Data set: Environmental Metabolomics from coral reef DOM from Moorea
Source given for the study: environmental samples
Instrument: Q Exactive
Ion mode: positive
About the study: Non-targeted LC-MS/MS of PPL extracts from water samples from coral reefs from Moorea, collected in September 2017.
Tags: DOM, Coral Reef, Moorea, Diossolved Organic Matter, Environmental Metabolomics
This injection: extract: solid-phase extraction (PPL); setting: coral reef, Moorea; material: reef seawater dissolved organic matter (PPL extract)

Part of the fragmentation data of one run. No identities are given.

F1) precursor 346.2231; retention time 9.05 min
<mz_values>109.065 141.091 177.128 191.143 195.138 209.154 219.139 223.170 233.154 247.133 251.165 279.159 297.170 315.181</mz_values>
<intensity_values>18 25 18 20 21 14 79 16 23 25 91 20 100 65</intensity_values>

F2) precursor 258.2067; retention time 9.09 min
<mz_values>81.070 83.086 93.070 95.086 97.101 107.086 121.101 163.148 173.133 180.175 181.159 198.185 208.170 226.181</mz_values>
<intensity_values>10 7 4 8 6 8 7 22 9 25 10 4 6 100</intensity_values>

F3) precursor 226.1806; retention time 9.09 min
<mz_values>81.070 83.086 93.070 95.086 97.101 107.086 121.101 163.148 173.133 180.175 181.159 198.186 208.170 226.181</mz_values>
<intensity_values>24 23 10 22 16 19 17 36 9 77 12 10 8 100</intensity_values>

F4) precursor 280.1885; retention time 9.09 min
<mz_values>95.086 280.186</mz_values>
<intensity_values>1 100</intensity_values>

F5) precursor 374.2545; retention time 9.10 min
<mz_values>83.086 111.081 143.107 179.107 233.190 243.175 261.185 271.169 279.196 289.180 307.190 321.206 325.201 339.217</mz_values>
<intensity_values>10 4 10 6 6 6 45 10 20 100 70 27 9 6</intensity_values>

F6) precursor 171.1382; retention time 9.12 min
<mz_values>83.086 89.071 95.086 97.065 97.101 99.081 107.086 109.101 111.081 115.076 125.133 135.117 153.128 171.138</mz_values>
<intensity_values>100 25 27 27 36 15 21 15 95 15 47 41 56 32</intensity_values>

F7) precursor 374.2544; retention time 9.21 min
<mz_values>83.086 111.081 143.107 179.107 233.190 243.174 261.185 271.169 279.196 289.180 307.190 321.206 325.201 357.228</mz_values>
<intensity_values>11 5 12 5 5 6 43 9 17 100 69 25 10 5</intensity_values>

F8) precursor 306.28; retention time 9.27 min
<mz_values>85.101 127.148 135.081 177.128 180.139 191.143 219.175 233.190 261.221 306.279</mz_values>
<intensity_values>23 2 5 1 14 1 3 1 4 100</intensity_values>

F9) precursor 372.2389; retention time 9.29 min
<mz_values>125.096 147.117 151.112 167.107 185.081 189.164 227.128 249.185 259.169 277.180 309.206 319.191 337.201 355.212</mz_values>
<intensity_values>6 11 11 20 7 37 15 6 16 11 13 13 100 15</intensity_values>

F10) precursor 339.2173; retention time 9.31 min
<mz_values>109.065 123.117 139.076 149.133 151.112 205.195 215.180 233.190 243.175 251.201 261.185 271.169 279.196 289.180</mz_values>
<intensity_values>15 18 43 21 24 19 15 100 41 16 76 15 22 63</intensity_values>

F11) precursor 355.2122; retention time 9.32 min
<mz_values>107.086 121.101 125.096 147.117 151.112 167.107 189.164 227.128 249.185 259.169 277.180 309.206 319.191 337.201</mz_values>
<intensity_values>10 12 11 23 21 33 48 21 12 31 23 16 19 100</intensity_values>

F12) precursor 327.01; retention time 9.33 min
<mz_values>98.984 174.992 251.000</mz_values>
<intensity_values>100 18 2</intensity_values>

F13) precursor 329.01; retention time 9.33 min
<mz_values>98.984 174.992 176.989</mz_values>
<intensity_values>100 12 6</intensity_values>

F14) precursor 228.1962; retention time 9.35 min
<mz_values>81.070 83.086 93.070 95.086 97.101 109.101 111.081 119.086 133.101 147.117 151.148 175.148 193.159 228.196</mz_values>
<intensity_values>42 38 13 100 29 65 11 19 24 13 12 75 31 13</intensity_values>

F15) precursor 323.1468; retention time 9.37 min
<mz_values>251.126 323.147</mz_values>
<intensity_values>20 100</intensity_values>

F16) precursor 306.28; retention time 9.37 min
<mz_values>85.101 127.148 135.081 163.112 177.128 180.138 219.175 261.221 306.279</mz_values>
<intensity_values>18 2 6 2 2 12 4 9 100</intensity_values>

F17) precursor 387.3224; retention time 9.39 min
<mz_values>97.076 115.087 116.071 133.097 141.066 157.097 333.290 351.301 369.312 370.296 387.321</mz_values>
<intensity_values>2 100 9 2 3 2 3 10 10 2 5</intensity_values>

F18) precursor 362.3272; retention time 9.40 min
<mz_values>75.044 85.101 88.076 102.092 120.102 132.102 275.202 318.300 330.279 344.236 362.327</mz_values>
<intensity_values>2 1 3 7 18 2 1 2 1 1 100</intensity_values>

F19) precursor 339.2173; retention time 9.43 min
<mz_values>123.117 139.076 149.133 151.112 159.117 205.195 215.180 233.190 243.175 251.201 261.185 271.169 279.195 289.180</mz_values>
<intensity_values>17 38 25 25 18 24 20 100 42 21 78 17 22 51</intensity_values>

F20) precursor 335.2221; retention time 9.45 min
<mz_values>135.117 147.117 149.096 151.075 151.112 163.112 189.127 201.127 239.179 257.190 271.206 281.190 299.200 317.211</mz_values>
<intensity_values>10 18 10 63 12 15 18 11 11 20 37 15 100 27</intensity_values>

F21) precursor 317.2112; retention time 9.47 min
<mz_values>121.101 137.096 147.117 151.076 151.112 163.112 201.128 215.143 239.180 257.190 271.206 281.190 299.201 317.210</mz_values>
<intensity_values>11 12 13 11 14 16 14 10 15 26 24 19 100 44</intensity_values>

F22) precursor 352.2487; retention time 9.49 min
<mz_values>113.060 147.117 151.076 163.112 189.128 201.128 205.159 239.180 257.190 271.206 281.190 299.201 317.211 335.222</mz_values>
<intensity_values>5 8 29 8 9 6 6 5 12 29 9 100 42 20</intensity_values>

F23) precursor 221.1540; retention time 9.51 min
<mz_values>83.086 109.101 113.060 133.101 135.117 137.060 137.096 147.117 151.112 155.070 175.148 193.159 203.143 221.154</mz_values>
<intensity_values>20 19 41 17 24 44 44 21 24 19 48 88 22 100</intensity_values>

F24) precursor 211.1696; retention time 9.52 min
<mz_values>83.086 95.086 109.101 119.086 121.101 123.117 133.101 135.117 137.096 137.133 151.112 165.164 175.148 193.159</mz_values>
<intensity_values>17 24 34 19 34 27 31 93 16 100 28 15 79 78</intensity_values>

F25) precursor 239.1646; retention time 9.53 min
<mz_values>83.086 95.086 109.101 119.086 121.101 123.117 133.101 135.117 137.096 137.133 151.112 175.148 193.159 221.154</mz_values>
<intensity_values>100 21 34 25 36 31 40 97 28 60 41 87 99 45</intensity_values>

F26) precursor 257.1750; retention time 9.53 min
<mz_values>83.086 109.101 113.060 119.086 121.101 123.117 133.101 135.117 137.132 151.112 175.148 193.159 211.169 257.175</mz_values>
<intensity_values>41 8 10 8 15 9 11 33 29 17 41 100 15 17</intensity_values>

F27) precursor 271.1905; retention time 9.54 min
<mz_values>83.086 111.081 113.060 121.101 133.101 135.117 137.133 143.107 151.112 175.148 193.159 211.169 221.154 257.175</mz_values>
<intensity_values>54 10 31 11 9 24 20 29 14 38 100 15 51 22</intensity_values>

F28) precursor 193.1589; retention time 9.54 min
<mz_values>83.086 95.086 107.086 109.101 119.086 121.101 123.081 123.117 133.101 135.117 137.096 151.112 175.148 193.159</mz_values>
<intensity_values>11 13 15 17 23 25 10 30 37 100 29 41 54 69</intensity_values>

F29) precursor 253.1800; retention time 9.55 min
<mz_values>83.086 109.101 113.060 135.117 137.060 137.096 147.117 165.055 175.148 179.107 193.159 203.143 221.120 221.154</mz_values>
<intensity_values>12 8 41 11 26 10 11 19 24 100 45 10 15 65</intensity_values>

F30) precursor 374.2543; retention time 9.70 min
<mz_values>109.101 137.096 155.107 156.066 166.050 169.123 184.061 230.139 240.123 247.170 279.196 297.206 325.201 332.207</mz_values>
<intensity_values>16 17 9 100 10 47 23 29 15 24 18 28 21 18</intensity_values>

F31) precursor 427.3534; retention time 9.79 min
<mz_values>81.070 95.086 97.076 115.087 130.086 172.097 191.143 219.138 254.248 377.317 392.317 395.326 409.342 410.327</mz_values>
<intensity_values>5 4 4 100 20 5 4 6 57 10 5 12 17 10</intensity_values>

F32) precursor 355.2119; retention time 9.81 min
<mz_values>83.086 165.128 189.164 193.122 207.175 231.175 249.185 251.163 259.169 277.180 291.195 319.190 337.201 355.213</mz_values>
<intensity_values>28 30 31 17 42 23 31 15 33 66 29 15 100 30</intensity_values>

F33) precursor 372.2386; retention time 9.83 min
<mz_values>83.086 165.128 189.164 207.175 231.175 249.185 251.164 259.169 277.180 291.195 295.190 309.206 337.201 355.212</mz_values>
<intensity_values>13 14 32 20 15 24 14 20 57 15 18 15 92 100</intensity_values>

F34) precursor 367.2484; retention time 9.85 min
<mz_values>113.060 121.101 123.081 137.133 147.117 151.112 161.133 207.138 219.138 257.190 275.201 299.200 307.227 317.211</mz_values>
<intensity_values>36 100 84 22 23 32 32 26 27 25 29 50 26 51</intensity_values>

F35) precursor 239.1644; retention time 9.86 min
<mz_values>83.086 95.086 109.101 113.060 121.101 133.101 135.117 137.096 147.117 163.112 175.148 193.159 221.154 239.164</mz_values>
<intensity_values>49 22 48 26 32 19 33 36 24 22 57 100 67 58</intensity_values>

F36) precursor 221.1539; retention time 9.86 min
<mz_values>95.086 109.101 113.060 119.086 123.117 133.101 135.117 137.096 147.117 151.112 165.164 175.148 193.159 221.154</mz_values>
<intensity_values>11 33 7 7 17 12 12 8 31 9 18 16 100 52</intensity_values>

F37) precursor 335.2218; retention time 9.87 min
<mz_values>135.117 147.081 147.117 149.096 151.076 173.133 215.143 257.190 261.149 271.206 294.176 299.200 317.211 335.221</mz_values>
<intensity_values>22 20 13 23 40 15 31 56 26 100 16 32 37 23</intensity_values>

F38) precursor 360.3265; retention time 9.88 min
<mz_values>83.086 85.101 100.112 114.092 114.128 135.081 163.112 177.128 191.143 234.185 247.206 261.221 298.310 360.326</mz_values>
<intensity_values>2 13 4 2 20 5 7 3 2 6 13 5 3 100</intensity_values>

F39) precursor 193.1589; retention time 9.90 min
<mz_values>81.070 95.086 107.086 109.101 119.086 121.101 123.117 133.101 135.117 137.096 151.112 165.164 175.148 193.159</mz_values>
<intensity_values>7 17 7 43 10 15 24 14 22 20 14 17 15 100</intensity_values>

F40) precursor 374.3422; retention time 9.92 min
<mz_values>83.086 85.101 114.128 126.128 127.148 135.080 166.123 191.143 248.201 261.221 292.263 356.331 374.341</mz_values>
<intensity_values>1 13 11 2 1 3 2 1 2 2 2 1 100</intensity_values>

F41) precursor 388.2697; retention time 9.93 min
<mz_values>109.101 113.060 123.117 151.112 169.122 183.138 233.190 251.201 261.185 279.195 289.180 293.211 311.221 339.217</mz_values>
<intensity_values>11 24 54 46 22 100 8 16 35 34 7 9 55 35</intensity_values>

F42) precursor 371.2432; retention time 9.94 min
<mz_values>95.086 109.101 113.060 123.117 151.112 169.123 183.138 233.190 243.175 251.201 261.185 279.196 293.211 311.222</mz_values>
<intensity_values>7 15 28 80 59 22 100 9 8 16 33 33 8 26</intensity_values>

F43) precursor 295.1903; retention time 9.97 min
<mz_values>83.086 111.044 123.117 135.080 173.133 189.164 191.143 193.122 207.175 231.175 239.128 249.185 277.180 295.190</mz_values>
<intensity_values>19 14 18 48 18 24 14 48 69 32 20 100 46 17</intensity_values>

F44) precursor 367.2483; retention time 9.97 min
<mz_values>113.060 121.101 123.081 147.117 151.112 161.133 165.128 179.143 207.138 219.138 275.201 299.200 307.227 317.211</mz_values>
<intensity_values>35 100 81 23 33 27 22 22 26 26 29 48 24 52</intensity_values>

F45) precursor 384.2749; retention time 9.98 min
<mz_values>113.060 121.101 123.080 151.075 151.112 179.143 229.195 257.190 275.200 289.216 299.200 317.211 335.222 367.248</mz_values>
<intensity_values>15 31 29 18 23 18 18 14 16 25 36 100 58 15</intensity_values>

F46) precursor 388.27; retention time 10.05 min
<mz_values>83.086 123.117 143.107 179.107 233.190 261.185 279.196 289.180 293.211 307.190 311.222 321.206 339.217 357.228</mz_values>
<intensity_values>63 24 37 17 18 100 80 95 17 43 48 86 19 23</intensity_values>

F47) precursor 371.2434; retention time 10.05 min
<mz_values>83.086 111.081 123.117 143.107 179.107 197.117 233.190 243.175 261.185 279.196 289.180 307.190 311.222 321.206</mz_values>
<intensity_values>79 14 29 35 20 17 22 14 100 68 84 21 20 47</intensity_values>

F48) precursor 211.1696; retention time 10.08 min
<mz_values>81.070 83.086 85.101 95.086 97.101 109.065 109.101 123.081 123.117 127.076 137.096 141.091 165.164 211.170</mz_values>
<intensity_values>17 25 14 93 27 12 73 58 31 15 16 24 35 100</intensity_values>

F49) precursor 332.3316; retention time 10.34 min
<mz_values>91.054 240.269 332.331</mz_values>
<intensity_values>40 24 100</intensity_values>

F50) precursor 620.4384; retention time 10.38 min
<mz_values>87.044 89.060 121.065 131.071 133.086 147.081 165.091 177.113 233.190 277.216 321.242 491.285 603.413 620.446</mz_values>
<intensity_values>18 100 26 7 74 13 19 21 32 48 10 8 16 7</intensity_values>

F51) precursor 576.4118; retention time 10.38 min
<mz_values>87.044 89.060 121.065 133.086 144.066 147.081 165.091 177.113 209.117 233.190 277.217 321.243 447.259 559.386</mz_values>
<intensity_values>15 100 32 78 9 15 25 22 9 29 49 9 15 22</intensity_values>

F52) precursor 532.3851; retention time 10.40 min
<mz_values>87.044 89.060 93.070 121.065 133.086 147.081 165.091 177.113 209.118 233.190 277.217 321.243 403.234 515.359</mz_values>
<intensity_values>10 100 5 41 73 16 31 22 16 33 44 11 33 28</intensity_values>

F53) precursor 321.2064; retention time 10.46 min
<mz_values>81.070 109.065 111.081 123.081 123.117 137.060 137.133 147.117 151.112 165.128 193.123 211.133 303.196 321.206</mz_values>
<intensity_values>25 61 29 37 60 64 25 36 24 83 100 35 63 49</intensity_values>

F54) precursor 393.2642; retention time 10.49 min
<mz_values>83.049 95.086 123.081 151.112 189.164 191.143 233.154 251.164 261.149 279.159 335.222 347.259 375.254 393.264</mz_values>
<intensity_values>51 66 100 33 77 34 74 42 57 51 36 83 55 38</intensity_values>

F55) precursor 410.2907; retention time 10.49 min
<mz_values>95.086 123.081 189.164 229.159 233.154 251.164 261.149 279.159 335.222 339.232 347.259 357.243 375.254 393.264</mz_values>
<intensity_values>33 55 44 32 46 31 38 37 50 32 63 25 85 100</intensity_values>

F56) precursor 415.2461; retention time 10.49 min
<mz_values>319.152 397.236 415.247</mz_values>
<intensity_values>11 1 100</intensity_values>

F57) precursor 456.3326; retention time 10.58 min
<mz_values>81.070 109.065 123.117 141.091 151.112 251.201 253.144 311.222 353.197 361.275 389.270 393.302 421.296 439.307</mz_values>
<intensity_values>43 21 13 42 12 29 100 49 17 18 25 15 15 36</intensity_values>

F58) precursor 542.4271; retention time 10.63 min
<mz_values>85.101 87.044 89.060 117.091 133.086 177.113 192.112 193.115 243.233 287.258 371.228 447.352 525.400 542.433</mz_values>
<intensity_values>17 5 100 5 55 17 5 4 6 4 6 5 8 10</intensity_values>

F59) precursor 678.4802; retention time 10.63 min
<mz_values>85.101 87.044 89.060 121.065 131.070 133.086 147.081 149.096 165.091 177.113 247.206 291.232 335.258 661.454</mz_values>
<intensity_values>20 21 100 18 9 68 11 7 10 18 25 33 5 6</intensity_values>

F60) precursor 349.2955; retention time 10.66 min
<mz_values>85.101 89.060 97.101 107.070 133.086 151.097 177.113 195.123 349.300</mz_values>
<intensity_values>16 100 2 4 34 6 6 22 2</intensity_values>
